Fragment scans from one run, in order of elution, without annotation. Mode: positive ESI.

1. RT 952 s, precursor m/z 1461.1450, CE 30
x=325.274 y=10
x=339.287 y=40
x=392.478 y=8
x=553.135 y=8
x=589.555 y=30
x=590.563 y=20
x=605.551 y=100

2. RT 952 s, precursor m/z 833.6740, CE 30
x=88.112 y=4
x=184.073 y=100
x=207.233 y=3
x=271.338 y=3
x=606.558 y=9
x=776.623 y=9

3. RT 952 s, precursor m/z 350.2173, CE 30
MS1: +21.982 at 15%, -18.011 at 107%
x=56.144 y=92
x=64.190 y=90
x=66.400 y=100
x=82.787 y=90

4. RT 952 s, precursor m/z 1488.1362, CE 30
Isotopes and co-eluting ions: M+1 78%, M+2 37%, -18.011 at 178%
x=184.073 y=37
x=222.740 y=23
x=339.292 y=44
x=605.553 y=100

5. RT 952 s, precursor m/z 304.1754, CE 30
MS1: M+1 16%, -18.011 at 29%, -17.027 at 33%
x=79.587 y=100
x=86.586 y=88
x=102.159 y=92
x=163.676 y=91

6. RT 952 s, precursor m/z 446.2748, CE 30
x=58.534 y=38
x=79.070 y=37
x=88.112 y=100
x=261.112 y=47

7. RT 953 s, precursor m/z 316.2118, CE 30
x=55.978 y=100
x=77.990 y=88
x=303.819 y=97
x=316.216 y=92

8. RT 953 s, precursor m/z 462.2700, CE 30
x=88.112 y=100
x=88.939 y=65
x=129.912 y=46
x=159.046 y=48
x=254.142 y=55
x=298.968 y=50

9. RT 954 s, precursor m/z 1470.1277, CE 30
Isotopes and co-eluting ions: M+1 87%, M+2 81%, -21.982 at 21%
x=221.054 y=12
x=287.698 y=13
x=325.274 y=29
x=339.289 y=56
x=340.292 y=13
x=363.289 y=100
x=364.294 y=46
x=378.280 y=22
x=392.292 y=45

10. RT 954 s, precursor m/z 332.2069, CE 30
x=52.933 y=92
x=56.098 y=91
x=90.298 y=100
x=238.552 y=92
x=287.189 y=95

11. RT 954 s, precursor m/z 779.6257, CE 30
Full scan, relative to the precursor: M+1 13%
x=184.073 y=100
x=185.077 y=35
x=186.078 y=24
x=388.858 y=5

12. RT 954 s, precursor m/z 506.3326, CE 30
x=75.583 y=32
x=88.112 y=100
x=201.991 y=48
x=265.146 y=38

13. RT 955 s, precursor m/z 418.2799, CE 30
x=54.428 y=58
x=70.344 y=57
x=73.313 y=56
x=75.841 y=51
x=81.302 y=53
x=88.112 y=100
x=116.167 y=49
x=252.673 y=60
x=399.027 y=67

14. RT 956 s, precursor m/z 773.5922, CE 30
x=86.096 y=3
x=184.073 y=100

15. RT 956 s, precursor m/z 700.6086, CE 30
x=119.939 y=66
x=173.081 y=100
x=530.436 y=75
x=555.720 y=75

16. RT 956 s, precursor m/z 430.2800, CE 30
x=88.112 y=100
x=90.417 y=60
x=128.535 y=56

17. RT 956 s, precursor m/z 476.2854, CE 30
x=65.908 y=88
x=78.112 y=100
x=111.072 y=95
x=197.118 y=83

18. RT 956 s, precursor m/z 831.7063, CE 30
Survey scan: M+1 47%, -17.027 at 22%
x=107.030 y=2
x=107.086 y=2
x=184.052 y=5
x=184.073 y=100

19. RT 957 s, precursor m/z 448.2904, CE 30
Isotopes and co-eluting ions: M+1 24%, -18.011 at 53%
x=52.772 y=33
x=65.815 y=31
x=88.112 y=100
x=89.188 y=31
x=133.637 y=41
x=240.152 y=34
x=289.297 y=37

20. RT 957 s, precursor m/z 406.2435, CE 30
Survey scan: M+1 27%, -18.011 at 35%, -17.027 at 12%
x=99.044 y=82
x=121.994 y=76
x=180.055 y=79
x=397.804 y=100

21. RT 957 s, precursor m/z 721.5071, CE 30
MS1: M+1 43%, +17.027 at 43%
x=110.538 y=100
x=159.456 y=81
x=173.957 y=89
x=281.612 y=90
x=327.842 y=98

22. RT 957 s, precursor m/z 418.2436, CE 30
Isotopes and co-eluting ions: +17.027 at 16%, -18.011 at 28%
x=53.617 y=73
x=58.786 y=85
x=321.409 y=81
x=377.335 y=100
x=407.603 y=78

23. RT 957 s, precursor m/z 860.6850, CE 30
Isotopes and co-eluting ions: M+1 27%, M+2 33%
x=184.073 y=100
x=190.979 y=13
x=326.243 y=16
x=332.674 y=14
x=612.599 y=14

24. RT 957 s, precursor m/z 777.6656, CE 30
x=86.096 y=3
x=125.000 y=2
x=146.982 y=2
x=184.073 y=100
x=185.077 y=17
x=186.078 y=9

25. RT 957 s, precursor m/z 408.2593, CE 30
x=134.903 y=84
x=165.170 y=87
x=195.848 y=81
x=231.782 y=100
x=359.442 y=82

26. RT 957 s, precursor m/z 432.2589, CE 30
x=59.061 y=46
x=66.028 y=47
x=75.873 y=43
x=88.112 y=100
x=119.086 y=48
x=159.065 y=49

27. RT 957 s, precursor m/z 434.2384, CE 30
x=50.908 y=53
x=88.112 y=100
x=262.290 y=50
x=270.019 y=50
x=329.758 y=54

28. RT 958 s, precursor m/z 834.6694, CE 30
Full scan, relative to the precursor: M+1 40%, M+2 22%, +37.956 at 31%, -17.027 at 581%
x=184.073 y=100
x=309.496 y=13
x=634.252 y=15
x=681.781 y=14

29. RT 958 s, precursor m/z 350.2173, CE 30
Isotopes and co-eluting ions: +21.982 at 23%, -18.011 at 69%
x=50.609 y=82
x=61.997 y=83
x=89.397 y=88
x=205.446 y=99
x=260.773 y=88
x=335.600 y=100

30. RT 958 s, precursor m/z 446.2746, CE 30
x=59.061 y=46
x=68.052 y=35
x=88.112 y=100
x=170.854 y=36
x=215.889 y=34

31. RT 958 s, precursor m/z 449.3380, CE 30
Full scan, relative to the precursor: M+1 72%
x=59.060 y=100
x=88.112 y=33
x=193.905 y=19
x=299.158 y=25

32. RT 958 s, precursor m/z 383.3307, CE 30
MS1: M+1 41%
x=95.085 y=20
x=149.998 y=20
x=311.174 y=20
x=380.056 y=21
x=383.332 y=100

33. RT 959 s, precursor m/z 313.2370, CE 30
x=50.251 y=82
x=51.654 y=85
x=69.731 y=79
x=108.935 y=100
x=181.085 y=93

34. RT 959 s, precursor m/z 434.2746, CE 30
x=50.961 y=77
x=88.113 y=100
x=160.142 y=67
x=204.130 y=66
x=235.164 y=81

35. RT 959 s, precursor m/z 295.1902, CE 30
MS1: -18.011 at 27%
x=63.028 y=100
x=77.493 y=81
x=81.131 y=78
x=139.373 y=98
x=224.713 y=74

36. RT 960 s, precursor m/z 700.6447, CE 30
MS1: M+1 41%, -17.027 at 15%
x=208.988 y=71
x=255.233 y=63
x=323.768 y=61
x=517.538 y=100

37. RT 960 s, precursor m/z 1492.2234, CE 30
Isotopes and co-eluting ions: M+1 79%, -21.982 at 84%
x=184.073 y=17
x=612.569 y=95
x=613.577 y=8
x=736.562 y=100
x=737.569 y=7
x=795.461 y=3
x=795.636 y=65
x=795.812 y=6
x=796.646 y=6

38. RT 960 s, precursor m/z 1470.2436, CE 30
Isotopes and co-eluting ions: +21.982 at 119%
x=184.073 y=100
x=228.185 y=12
x=423.275 y=14
x=920.721 y=13

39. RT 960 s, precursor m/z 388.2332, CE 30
x=60.106 y=27
x=88.112 y=100
x=169.088 y=24

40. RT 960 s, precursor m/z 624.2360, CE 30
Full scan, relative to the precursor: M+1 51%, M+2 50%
x=111.044 y=87
x=141.018 y=60
x=239.095 y=100
x=295.103 y=57
x=374.292 y=63

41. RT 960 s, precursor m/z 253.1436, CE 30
x=50.200 y=100
x=50.347 y=90
x=56.199 y=77
x=108.457 y=84
x=123.082 y=82
x=175.111 y=91
x=209.262 y=76
x=228.487 y=78

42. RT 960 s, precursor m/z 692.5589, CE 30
x=146.149 y=69
x=184.073 y=78
x=616.085 y=100
x=692.562 y=86

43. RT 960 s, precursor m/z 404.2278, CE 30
x=52.819 y=32
x=59.061 y=35
x=67.820 y=29
x=88.112 y=100
x=95.815 y=32
x=100.481 y=29
x=340.088 y=27

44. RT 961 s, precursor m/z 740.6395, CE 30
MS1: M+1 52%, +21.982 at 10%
x=113.060 y=100
x=140.723 y=73
x=147.001 y=58
x=643.005 y=60

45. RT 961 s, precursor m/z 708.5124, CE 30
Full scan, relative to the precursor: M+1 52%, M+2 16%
x=267.058 y=7
x=358.714 y=6
x=386.873 y=7
x=436.060 y=6
x=439.205 y=16
x=465.991 y=7
x=495.266 y=100
x=551.327 y=87
x=607.391 y=80
x=608.395 y=8
x=663.456 y=36

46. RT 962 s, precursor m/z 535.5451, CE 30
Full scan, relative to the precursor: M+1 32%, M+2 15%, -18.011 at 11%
x=59.060 y=100
x=71.085 y=65
x=85.101 y=55
x=127.912 y=33

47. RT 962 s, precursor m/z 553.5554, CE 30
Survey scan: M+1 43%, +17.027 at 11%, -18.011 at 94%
x=59.060 y=92
x=68.472 y=94
x=97.173 y=83
x=124.577 y=81
x=150.483 y=85
x=197.396 y=100
x=386.958 y=97

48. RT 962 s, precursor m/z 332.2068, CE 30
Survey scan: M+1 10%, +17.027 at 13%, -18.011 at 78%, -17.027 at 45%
x=61.278 y=66
x=61.455 y=61
x=88.112 y=100
x=114.828 y=81
x=138.797 y=62
x=289.748 y=66
x=306.538 y=86

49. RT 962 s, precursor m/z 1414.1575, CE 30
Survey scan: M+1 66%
x=184.074 y=100
x=281.836 y=87

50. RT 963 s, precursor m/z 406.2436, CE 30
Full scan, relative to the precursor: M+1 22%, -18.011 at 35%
x=73.926 y=53
x=81.033 y=50
x=83.021 y=54
x=88.112 y=69
x=97.862 y=53
x=102.128 y=100

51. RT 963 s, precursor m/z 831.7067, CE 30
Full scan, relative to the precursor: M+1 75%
x=184.073 y=100
x=185.076 y=13
x=238.221 y=10
x=250.253 y=23
x=279.966 y=12
x=281.311 y=11
x=524.255 y=9

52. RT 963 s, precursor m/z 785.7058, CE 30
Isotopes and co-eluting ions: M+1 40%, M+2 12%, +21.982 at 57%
x=86.097 y=4
x=88.112 y=22
x=162.112 y=3
x=174.134 y=3
x=184.073 y=100
x=238.253 y=11
x=250.253 y=61
x=250.285 y=5
x=268.262 y=4
x=588.574 y=16
x=590.596 y=4
x=606.578 y=4
x=644.570 y=11

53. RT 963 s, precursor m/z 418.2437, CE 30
x=88.112 y=100
x=102.128 y=32
x=116.907 y=33
x=246.279 y=28

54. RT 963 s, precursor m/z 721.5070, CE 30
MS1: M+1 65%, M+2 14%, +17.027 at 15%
x=84.030 y=73
x=112.886 y=77
x=146.061 y=79
x=371.051 y=100
x=535.861 y=85

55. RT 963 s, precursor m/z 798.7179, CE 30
x=86.097 y=2
x=102.128 y=8
x=184.073 y=100
x=657.579 y=17

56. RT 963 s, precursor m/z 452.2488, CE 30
x=89.060 y=100
x=95.878 y=52
x=133.087 y=82
x=148.854 y=48
x=163.058 y=52
x=239.149 y=81
x=248.985 y=46
x=275.085 y=51
x=366.768 y=48

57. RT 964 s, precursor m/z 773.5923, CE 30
x=86.096 y=3
x=184.073 y=100
x=632.569 y=3

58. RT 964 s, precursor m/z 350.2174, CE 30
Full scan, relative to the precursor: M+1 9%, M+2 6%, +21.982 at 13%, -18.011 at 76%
x=57.375 y=86
x=60.727 y=100
x=63.777 y=94
x=65.058 y=84
x=111.080 y=79
x=168.399 y=85
x=267.701 y=95

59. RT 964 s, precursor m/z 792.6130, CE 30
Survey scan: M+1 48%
x=86.097 y=15
x=184.073 y=100
x=187.993 y=14
x=353.306 y=14
x=683.394 y=14

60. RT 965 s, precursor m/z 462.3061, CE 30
x=52.960 y=41
x=57.070 y=97
x=59.060 y=72
x=83.085 y=50
x=88.112 y=90
x=96.063 y=42
x=97.101 y=100
x=102.128 y=56

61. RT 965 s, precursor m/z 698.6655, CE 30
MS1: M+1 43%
x=228.313 y=100
x=272.859 y=78

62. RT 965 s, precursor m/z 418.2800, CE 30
x=88.112 y=100
x=97.065 y=63
x=126.046 y=36
x=181.865 y=36

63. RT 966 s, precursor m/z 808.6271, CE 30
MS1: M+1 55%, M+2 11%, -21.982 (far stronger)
x=89.959 y=1
x=140.068 y=1
x=184.073 y=3
x=470.306 y=1
x=594.145 y=1
x=628.564 y=1
x=808.626 y=100

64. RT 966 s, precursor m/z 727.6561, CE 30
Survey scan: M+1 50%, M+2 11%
x=77.963 y=88
x=83.621 y=83
x=153.862 y=92
x=169.323 y=83
x=208.057 y=88
x=301.645 y=100
x=474.608 y=96

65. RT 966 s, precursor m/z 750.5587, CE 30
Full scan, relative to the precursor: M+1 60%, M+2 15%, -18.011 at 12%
x=88.112 y=100
x=210.134 y=5
x=250.252 y=10
x=277.866 y=5
x=477.193 y=6

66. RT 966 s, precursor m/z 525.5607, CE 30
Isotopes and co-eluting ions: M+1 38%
x=59.060 y=46
x=83.085 y=30
x=85.102 y=35
x=89.060 y=100
x=97.101 y=65
x=107.950 y=32
x=133.086 y=85

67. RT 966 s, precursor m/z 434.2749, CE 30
x=67.925 y=40
x=88.112 y=77
x=97.064 y=49
x=97.101 y=100
x=111.117 y=57
x=223.816 y=51
x=257.294 y=42

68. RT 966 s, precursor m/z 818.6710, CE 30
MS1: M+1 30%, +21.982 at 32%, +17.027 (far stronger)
x=184.073 y=100
x=263.001 y=35
x=276.017 y=34
x=638.613 y=68

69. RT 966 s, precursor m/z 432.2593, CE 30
x=59.061 y=55
x=61.159 y=48
x=61.853 y=48
x=88.112 y=100
x=119.086 y=49
x=148.673 y=47

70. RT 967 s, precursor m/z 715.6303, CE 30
x=81.070 y=5
x=83.085 y=4
x=93.069 y=2
x=95.085 y=4
x=97.101 y=4
x=109.101 y=3
x=113.060 y=7
x=121.101 y=4
x=135.116 y=5
x=149.132 y=3
x=173.081 y=3
x=294.315 y=6
x=307.301 y=3
x=325.273 y=100
x=392.292 y=19

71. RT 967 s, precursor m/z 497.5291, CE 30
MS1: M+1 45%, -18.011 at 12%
x=57.070 y=63
x=59.060 y=60
x=85.101 y=56
x=89.059 y=61
x=97.101 y=100
x=111.052 y=46
x=111.117 y=73
x=137.182 y=56
x=141.174 y=50

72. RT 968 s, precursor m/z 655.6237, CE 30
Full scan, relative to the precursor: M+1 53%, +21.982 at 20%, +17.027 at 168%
x=97.102 y=100
x=263.724 y=90
x=388.204 y=86
x=607.855 y=84
x=648.975 y=97

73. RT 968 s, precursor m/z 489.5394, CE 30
x=52.912 y=32
x=57.070 y=65
x=59.060 y=77
x=71.086 y=45
x=83.085 y=68
x=85.101 y=39
x=88.112 y=47
x=97.101 y=100
x=103.033 y=32
x=111.117 y=60
x=230.003 y=38
x=271.962 y=36
x=283.019 y=31
x=388.986 y=33
x=424.898 y=38
x=485.129 y=38

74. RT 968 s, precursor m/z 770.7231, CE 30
x=102.127 y=8
x=238.252 y=19
x=239.256 y=16
x=240.260 y=3
x=250.253 y=100
x=251.256 y=93
x=252.260 y=24
x=268.263 y=8
x=269.267 y=7
x=356.353 y=3
x=357.354 y=5
x=578.577 y=7
x=588.571 y=4
x=589.573 y=11
x=590.579 y=32
x=591.588 y=7
x=592.593 y=11
x=608.589 y=7

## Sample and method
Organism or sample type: Caenorhabditis elegans
MS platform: Thermo Orbitrap ID-X Tribrid
Run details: method: positive mode lipidomics, C18; time: day 1 adult; medium: NGM plates with OP50, 51 mM NaCl; genotype: osm-8(dr170) ptr-23(dr180) double mutant; material: whole worms (day 1 adults); chromatography: Reversed phase; Thermo Accucore Vanquish C18+ UHPLC (100 x 2.1mm, 1.5um)
Title: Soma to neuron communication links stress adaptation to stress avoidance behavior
